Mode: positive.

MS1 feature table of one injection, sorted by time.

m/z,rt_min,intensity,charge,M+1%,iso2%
615.563,15.25,2.3e1,-,-,-
183.981,15.25,2.2e1,-,-,-
440.425,15.25,1.8e1,-,-,-
618.608,15.26,8.9e1,-,-,-
561.535,15.26,4.4e1,-,-,-
676.688,15.26,4.4e1,-,-,-
110.021,15.26,3.9e1,-,-,-
274.913,15.26,1.3e1,-,-,-
532.497,15.27,6.2e1,-,-,-
680.710,15.27,3.9e1,-,-,-
692.699,15.27,3.8e1,-,-,-
607.616,15.28,5.1e1,-,-,-
553.547,15.28,5.1e1,-,-,-
146.981,15.28,4.0e1,-,-,-
185.983,15.28,1.4e1,-,-,-
102.510,15.28,1.3e1,-,-,-
165.999,15.29,5.2e1,-,-,-
481.460,15.29,3.0e1,-,-,-
103.959,15.29,2.5e1,-,-,-
594.607,15.30,9.7e1,-,-,-
186.987,15.30,6.9e1,-,-,-
243.900,15.30,6.4e1,-,-,-
662.678,15.30,5.9e1,-,-,-
649.645,15.30,5.4e1,-,-,-
528.445,15.30,1.6e1,-,-,-
540.558,15.31,9.2e1,-,-,-
632.610,15.31,8.8e1,-,-,-
496.492,15.31,8.7e1,-,-,-
144.990,15.31,6.3e1,-,-,-
593.287,15.31,9.9e1,-,-,-
492.462,15.31,4.8e1,-,-,-
100.957,15.31,1.8e1,-,-,-
608.616,15.32,9.2e1,-,-,-
537.524,15.32,5.2e1,-,-,-
138.980,15.32,4.2e1,-,-,-
114.016,15.32,2.8e1,-,-,-
529.442,15.32,1.3e1,-,-,-
724.662,15.32,1.1e1,-,-,-
100.014,15.33,7.2e1,-,-,-
676.683,15.33,7.2e1,-,-,-
645.643,15.33,4.0e1,-,-,-
117.966,15.33,2.6e1,-,-,-
719.697,15.33,1.9e1,-,-,-
509.493,15.34,4.4e1,-,-,-
702.699,15.34,3.8e1,-,-,-
556.583,15.34,3.8e1,-,-,-
137.965,15.34,2.0e1,-,-,-
379.252,15.34,1.7e1,-,-,-
603.566,15.35,4.7e1,-,-,-
504.455,15.35,4.1e1,-,-,-
668.642,15.35,2.6e1,-,-,-
703.712,15.35,1.9e1,-,-,-
739.689,15.35,1.4e1,-,-,-
646.645,15.36,7.9e1,-,-,-
496.485,15.36,7.9e1,-,-,-
523.500,15.36,5.2e1,-,-,-
167.992,15.36,2.4e1,-,-,-
604.576,15.36,1.0e2,-,-,-
520.498,15.36,8.6e1,-,-,-
427.305,15.36,6.3e1,-,-,-
563.542,15.36,6.1e1,-,-,-
572.524,15.36,6.1e1,-,-,-
101.013,15.37,3.8e1,-,-,-
518.471,15.38,5.4e1,-,-,-
658.619,15.38,5.1e1,-,-,-
684.654,15.38,3.8e1,-,-,-
223.993,15.39,8.7e1,-,-,-
478.455,15.39,2.8e1,-,-,-
493.469,15.39,2.0e1,-,-,-
642.622,15.40,5.3e1,-,-,-
113.963,15.40,1.3e1,-,-,-
650.665,15.41,8.6e1,-,-,-
607.615,15.41,6.6e1,-,-,-
530.480,15.41,2.8e1,-,-,-
561.526,15.42,4.7e1,-,-,-
490.421,15.42,1.9e1,-,-,-
574.544,15.42,1.0e2,-,-,-
618.599,15.42,9.0e1,-,-,-
145.960,15.42,6.1e1,-,-,-
484.492,15.42,6.0e1,-,-,-
628.577,15.42,5.8e1,-,-,-
694.730,15.42,3.1e1,-,-,-
114.022,15.42,3.0e1,-,-,-
679.702,15.43,3.9e1,-,-,-
504.462,15.43,3.3e1,-,-,-
581.584,15.44,7.0e1,-,-,-
674.659,15.44,5.8e1,-,-,-
138.984,15.44,3.9e1,-,-,-
626.540,15.44,2.4e1,-,-,-
722.735,15.44,2.2e1,-,-,-
508.501,15.45,1.0e2,-,-,-
101.511,15.45,4.1e1,-,-,-
495.481,15.45,3.5e1,-,-,-
520.488,15.46,8.0e1,-,-,-
619.612,15.46,5.4e1,-,-,-
527.538,15.46,5.1e1,-,-,-
743.752,15.46,1.1e1,-,-,-
616.591,15.47,8.7e1,-,-,-
662.664,15.47,8.3e1,-,-,-
672.648,15.47,5.3e1,-,-,-
563.543,15.48,7.2e1,-,-,-
637.654,15.48,5.6e1,-,-,-
665.672,15.48,4.8e1,-,-,-
512.522,15.49,9.0e1,-,-,-
624.656,15.49,8.8e1,-,-,-
688.673,15.49,5.5e1,-,-,-
662.680,15.50,8.6e1,-,-,-
664.689,15.50,7.3e1,-,-,-
678.719,15.50,6.2e1,-,-,-
513.533,15.50,4.2e1,-,-,-
499.514,15.50,2.7e1,-,-,-
137.966,15.50,2.0e1,-,-,-
748.740,15.50,1.8e1,-,-,-
553.559,15.51,7.6e1,-,-,-
565.553,15.51,7.5e1,-,-,-
625.646,15.51,5.0e1,-,-,-
661.641,15.51,4.6e1,-,-,-
471.339,15.51,2.0e1,-,-,-
675.671,15.52,4.2e1,-,-,-
521.490,15.52,3.9e1,-,-,-
494.474,15.53,6.9e1,-,-,-
632.611,15.53,9.8e1,-,-,-
610.629,15.53,8.6e1,-,-,-
595.603,15.53,7.2e1,-,-,-
223.996,15.53,6.8e1,-,-,-
100.960,15.53,2.3e1,-,-,-
744.722,15.53,2.3e1,-,-,-
517.458,15.53,1.5e1,-,-,-
577.566,15.54,7.6e1,-,-,-
498.512,15.54,7.4e1,-,-,-
558.503,15.54,5.7e1,-,-,-
226.959,15.54,3.0e1,-,-,-
454.450,15.54,2.9e1,-,-,-
687.646,15.54,2.7e1,-,-,-
593.590,15.55,8.1e1,-,-,-
768.736,15.55,1.7e1,-,-,-
624.641,15.56,9.8e1,-,-,-
586.547,15.56,7.2e1,-,-,-
583.485,15.56,1.3e1,-,-,-
754.720,15.56,1.2e1,-,-,-
648.650,15.57,9.8e1,-,-,-
553.564,15.57,7.9e1,-,-,-
714.699,15.57,3.6e1,-,-,-
496.487,15.58,8.2e1,-,-,-
668.654,15.58,4.3e1,-,-,-
516.418,15.58,2.0e1,-,-,-
638.653,15.58,8.9e1,-,-,-
646.639,15.58,8.8e1,-,-,-
676.671,15.58,7.0e1,-,-,-
186.990,15.58,5.6e1,-,-,-
549.528,15.58,5.5e1,-,-,-
142.993,15.58,4.4e1,-,-,-
480.455,15.58,3.7e1,-,-,-
662.661,15.59,9.0e1,-,-,-
658.640,15.59,7.5e1,-,-,-
684.649,15.59,4.5e1,-,-,-
101.009,15.59,2.7e1,-,-,-
660.654,15.60,8.8e1,-,-,-
182.966,15.60,8.1e1,-,-,-
565.548,15.60,7.5e1,-,-,-
611.613,15.60,4.9e1,-,-,-
595.593,15.61,6.2e1,-,-,-
673.652,15.61,5.0e1,-,-,-
158.966,15.61,2.7e1,-,-,-
662.669,15.62,9.7e1,-,-,-
616.584,15.62,9.7e1,-,-,-
546.500,15.62,8.5e1,-,-,-
623.635,15.62,7.0e1,-,-,-
542.566,15.62,6.3e1,-,-,-
631.610,15.62,5.0e1,-,-,-
665.687,15.62,4.1e1,-,-,-
712.709,15.62,2.8e1,-,-,-
101.506,15.62,2.7e1,-,-,-
136.032,15.62,2.4e1,-,-,-
670.626,15.63,4.9e1,-,-,-
645.627,15.63,4.7e1,-,-,-
226.963,15.63,4.1e1,-,-,-
559.492,15.63,3.1e1,-,-,-
560.534,15.64,9.5e1,-,-,-
508.492,15.64,9.5e1,-,-,-
182.969,15.64,7.8e1,-,-,-
624.637,15.64,9.9e1,-,-,-
628.590,15.64,7.2e1,-,-,-
652.673,15.64,7.1e1,-,-,-
651.672,15.64,5.8e1,-,-,-
226.957,15.64,4.6e1,-,-,-
717.702,15.64,3.0e1,-,-,-
485.508,15.64,2.0e1,-,-,-
659.635,15.65,4.7e1,-,-,-
499.505,15.65,2.9e1,-,-,-
649.654,15.66,6.8e1,-,-,-
690.698,15.66,5.1e1,-,-,-
468.448,15.66,4.3e1,-,-,-
101.510,15.66,2.7e1,-,-,-
750.721,15.66,2.1e1,-,-,-
506.482,15.67,8.5e1,-,-,-
555.561,15.67,7.3e1,-,-,-
472.491,15.67,2.7e1,-,-,-
384.356,15.68,1.0e2,-,-,-
140.996,15.68,7.8e1,-,-,-
631.612,15.68,5.6e1,-,-,-
523.499,15.68,4.7e1,-,-,-
718.708,15.68,3.6e1,-,-,-
572.527,15.69,6.8e1,-,-,-
577.560,15.69,9.1e1,-,-,-
511.514,15.69,4.1e1,-,-,-
728.681,15.69,2.3e1,-,-,-
157.005,15.69,1.5e1,-,-,-
484.485,15.70,6.4e1,-,-,-
454.440,15.70,2.6e1,-,-,-
519.465,15.70,2.2e1,-,-,-
642.607,15.71,5.4e1,-,-,-
468.458,15.71,3.7e1,-,-,-
509.484,15.71,3.3e1,-,-,-
593.588,15.72,8.6e1,-,-,-
690.689,15.72,7.0e1,-,-,-
623.625,15.72,6.8e1,-,-,-
625.641,15.72,6.6e1,-,-,-
645.635,15.72,4.7e1,-,-,-
100.014,15.72,3.5e1,-,-,-
143.968,15.73,9.5e1,-,-,-
649.645,15.73,8.1e1,-,-,-
549.523,15.73,6.3e1,-,-,-
619.607,15.73,6.0e1,-,-,-
680.691,15.73,5.7e1,-,-,-
702.694,15.73,5.6e1,-,-,-
528.557,15.73,5.3e1,-,-,-
677.681,15.73,4.5e1,-,-,-
505.476,15.73,2.0e1,-,-,-
136.023,15.73,2.0e1,-,-,-
567.570,15.74,9.1e1,-,-,-
589.561,15.74,6.2e1,-,-,-
601.554,15.74,5.5e1,-,-,-
421.353,15.74,1.8e1,-,-,-
610.629,15.75,1.0e2,1,57,-
644.620,15.75,9.4e1,-,-,-
674.657,15.75,7.7e1,-,-,-
672.659,15.75,7.1e1,-,-,-
598.546,15.75,5.0e1,-,-,-
535.510,15.75,5.0e1,-,-,-
113.016,15.75,4.5e1,-,-,-
527.249,15.75,2.4e1,-,-,-
102.086,15.75,1.6e1,-,-,-
621.623,15.75,8.5e1,-,-,-
652.672,15.75,8.4e1,-,-,-
658.646,15.75,7.4e1,-,-,-
656.612,15.75,5.2e1,-,-,-
101.008,15.75,2.5e1,-,-,-
704.698,15.76,5.5e1,-,-,-
492.458,15.76,4.1e1,-,-,-
438.424,15.76,1.4e1,-,-,-
630.609,15.77,1.0e2,-,-,-
553.552,15.77,9.4e1,-,-,-
633.608,15.77,7.3e1,-,-,-
647.654,15.77,5.6e1,-,-,-
676.689,15.78,9.8e1,-,-,-
660.654,15.78,9.8e1,-,-,-
537.523,15.78,7.0e1,-,-,-
617.583,15.78,6.6e1,-,-,-
112.519,15.78,5.4e1,-,-,-
511.512,15.78,5.3e1,-,-,-
486.496,15.78,3.1e1,-,-,-
145.980,15.78,1.8e1,-,-,-
560.529,15.79,9.8e1,-,-,-
539.541,15.79,8.6e1,-,-,-
676.671,15.79,8.1e1,-,-,-
663.653,15.79,5.9e1,-,-,-
497.489,15.80,3.8e1,-,-,-
158.973,15.80,2.9e1,-,-,-
581.585,15.80,8.5e1,-,-,-
740.727,15.80,3.0e1,-,-,-
658.626,15.81,8.5e1,-,-,-
651.661,15.81,6.8e1,-,-,-
603.576,15.81,6.5e1,-,-,-
643.623,15.81,5.3e1,-,-,-
530.488,15.81,3.9e1,-,-,-
265.971,15.81,2.4e1,-,-,-
166.000,15.81,2.1e1,-,-,-
644.625,15.82,9.6e1,-,-,-
652.660,15.82,9.1e1,-,-,-
494.478,15.82,6.8e1,-,-,-
505.251,15.82,4.9e1,-,-,-
481.430,15.82,1.9e1,-,-,-
498.514,15.83,6.4e1,-,-,-
611.646,15.83,4.8e1,-,-,-
687.654,15.83,3.9e1,-,-,-
103.959,15.83,3.2e1,-,-,-
642.591,15.84,6.6e1,-,-,-
510.507,15.85,1.0e2,-,-,-
642.606,15.85,7.9e1,-,-,-
527.552,15.85,5.3e1,-,-,-
224.001,15.85,4.5e1,-,-,-
565.556,15.86,9.2e1,-,-,-
600.567,15.86,8.5e1,-,-,-
666.691,15.86,8.1e1,-,-,-
589.554,15.86,7.3e1,-,-,-
569.588,15.86,6.9e1,-,-,-
704.710,15.86,6.3e1,-,-,-
509.496,15.86,3.8e1,-,-,-
579.577,15.86,9.7e1,-,-,-
512.523,15.86,8.2e1,-,-,-
623.627,15.86,7.1e1,-,-,-
730.707,15.86,3.6e1,-,-,-
499.509,15.86,3.5e1,-,-,-
142.995,15.86,3.3e1,-,-,-
115.967,15.86,1.7e1,-,-,-
539.557,15.87,7.6e1,-,-,-
756.744,15.87,3.0e1,-,-,-
543.537,15.87,3.0e1,-,-,-
674.663,15.88,9.3e1,-,-,-
692.697,15.88,7.0e1,-,-,-
523.515,15.88,5.0e1,-,-,-
528.565,15.89,4.6e1,-,-,-
146.983,15.89,3.9e1,-,-,-
393.305,15.89,2.9e1,-,-,-
136.025,15.89,1.7e1,-,-,-
355.286,15.89,1.7e1,-,-,-
761.770,15.89,1.6e1,-,-,-
591.569,15.90,8.6e1,-,-,-
498.504,15.90,7.1e1,-,-,-
686.672,15.90,6.7e1,-,-,-
720.721,15.90,4.5e1,-,-,-
673.619,15.90,4.2e1,-,-,-
113.019,15.90,3.8e1,-,-,-
519.471,15.90,2.9e1,-,-,-
628.597,15.91,9.2e1,-,-,-
140.997,15.91,6.3e1,-,-,-
682.650,15.91,5.0e1,-,-,-
484.493,15.91,4.3e1,-,-,-
746.730,15.91,2.3e1,-,-,-
440.439,15.91,1.8e1,-,-,-
466.415,15.91,1.8e1,-,-,-
567.568,15.91,1.0e2,-,-,-
508.496,15.91,8.0e1,-,-,-
144.984,15.91,6.8e1,-,-,-
687.674,15.91,5.1e1,-,-,-
573.530,15.91,4.9e1,-,-,-
712.681,15.91,4.4e1,-,-,-
744.723,15.91,2.6e1,-,-,-
614.571,15.92,9.4e1,-,-,-
635.625,15.92,8.5e1,-,-,-
651.658,15.92,7.2e1,-,-,-
182.973,15.92,4.1e1,-,-,-
504.453,15.92,3.4e1,-,-,-
699.673,15.92,2.8e1,-,-,-
129.991,15.92,1.8e1,-,-,-
621.612,15.93,8.8e1,-,-,-
184.991,15.93,8.5e1,-,-,-
521.494,15.93,4.6e1,-,-,-
605.586,15.94,9.7e1,-,-,-
496.491,15.94,7.5e1,-,-,-
728.709,15.94,3.5e1,-,-,-
532.492,15.95,7.4e1,-,-,-
663.664,15.95,6.8e1,-,-,-
691.704,15.95,4.7e1,-,-,-
690.691,15.96,9.6e1,-,-,-
637.648,15.96,7.6e1,-,-,-
535.505,15.96,4.8e1,-,-,-
657.620,15.96,4.5e1,-,-,-
741.717,15.96,1.9e1,-,-,-
649.649,15.97,7.8e1,-,-,-
666.695,15.97,7.8e1,-,-,-
436.374,15.97,2.6e1,-,-,-
670.630,15.97,5.7e1,-,-,-
158.971,15.97,5.1e1,-,-,-
506.481,15.97,5.1e1,-,-,-
484.482,15.97,4.3e1,-,-,-
407.324,15.97,4.0e1,-,-,-
560.524,15.98,9.8e1,-,-,-
512.524,15.98,9.6e1,-,-,-
534.511,15.98,9.3e1,-,-,-
680.690,15.98,7.5e1,-,-,-
583.604,15.98,7.1e1,-,-,-
597.608,15.98,5.8e1,-,-,-
611.627,15.98,5.5e1,-,-,-
613.549,15.98,4.4e1,-,-,-
223.993,15.98,3.0e1,-,-,-
711.641,15.98,2.5e1,-,-,-
136.021,15.98,2.0e1,-,-,-
165.996,15.98,1.7e1,-,-,-
579.570,15.99,9.7e1,-,-,-
555.569,15.99,7.0e1,-,-,-
651.670,15.99,5.8e1,-,-,-
736.641,15.99,1.9e1,-,-,-
520.494,16.00,9.2e1,-,-,-
544.499,16.00,5.1e1,-,-,-
706.729,16.00,4.9e1,-,-,-
413.263,16.00,3.8e1,-,-,-
522.515,16.01,9.1e1,-,-,-
226.962,16.01,8.5e1,-,-,-
586.545,16.01,8.0e1,-,-,-
539.540,16.01,6.9e1,-,-,-
509.496,16.01,3.6e1,-,-,-
621.620,16.02,9.7e1,-,-,-
652.663,16.02,9.2e1,-,-,-
551.533,16.02,9.1e1,-,-,-
563.547,16.02,7.1e1,-,-,-
689.659,16.02,3.6e1,-,-,-
184.992,16.02,7.2e1,-,-,-
482.475,16.02,6.0e1,-,-,-
